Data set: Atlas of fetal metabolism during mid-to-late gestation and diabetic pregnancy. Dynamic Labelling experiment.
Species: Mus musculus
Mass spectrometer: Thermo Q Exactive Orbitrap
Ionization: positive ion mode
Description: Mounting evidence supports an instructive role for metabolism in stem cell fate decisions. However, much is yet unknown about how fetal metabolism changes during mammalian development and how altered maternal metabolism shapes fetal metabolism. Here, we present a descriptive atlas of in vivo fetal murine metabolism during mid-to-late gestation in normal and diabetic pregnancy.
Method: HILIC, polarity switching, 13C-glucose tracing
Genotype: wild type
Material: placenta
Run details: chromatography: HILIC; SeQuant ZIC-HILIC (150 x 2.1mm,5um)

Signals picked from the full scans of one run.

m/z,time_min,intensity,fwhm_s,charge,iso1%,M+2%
124.0968,19.04,3.5e3,23,-,-,-
488.8096,19.04,2.6e3,17,-,-,-
244.1326,19.04,2.6e3,30,-,-,-
122.0812,19.10,1.3e4,433,-,-,-
439.8396,19.10,6.0e3,269,-,-,-
184.8886,19.10,4.4e3,94,-,-,-
123.0665,19.10,3.9e3,23,-,-,-
182.1174,19.10,3.5e3,53,-,-,-
151.0752,19.10,3.2e3,47,-,-,-
482.8027,19.10,3.1e3,37,-,-,-
156.1382,19.15,4.0e3,210,-,-,-
187.0965,19.15,3.6e3,33,-,-,-
232.1647,19.20,8.4e3,67,-,-,-
168.1381,19.20,3.4e3,23,-,-,-
213.0940,19.26,2.8e4,50,-,-,-
278.9024,19.26,4.8e3,228,-,-,-
172.1692,19.26,3.3e3,27,-,-,-
168.1017,19.26,3.3e3,56,-,-,-
112.1162,19.31,5.3e3,33,-,-,-
200.9382,19.31,3.9e3,53,-,-,-
171.1202,19.31,3.4e3,135,-,-,-
177.1273,19.37,3.6e3,79,-,-,-
83.0860,19.37,3.2e3,36,-,-,-
151.0864,19.37,3.0e3,43,-,-,-
308.2170,19.42,8.4e3,70,-,-,-
454.8703,19.42,4.9e3,103,-,-,-
133.1011,19.42,4.6e3,190,-,-,-
135.0763,19.42,3.8e3,46,-,-,-
143.0701,19.42,3.2e3,20,-,-,-
393.9050,19.42,3.1e3,33,-,-,-
81.0187,19.42,2.8e3,27,-,-,-
181.0970,19.48,3.2e3,33,-,-,-
394.8761,19.48,3.2e3,20,-,-,-
571.9500,19.48,2.7e3,66,-,-,-
99.0807,19.48,2.6e3,30,-,-,-
112.0758,19.54,7.6e3,69,-,-,-
203.0524,19.54,5.4e3,356,-,-,-
188.1281,19.54,4.9e3,272,-,-,-
476.8360,19.54,4.1e3,43,-,-,-
93.0703,19.54,3.2e3,40,-,-,-
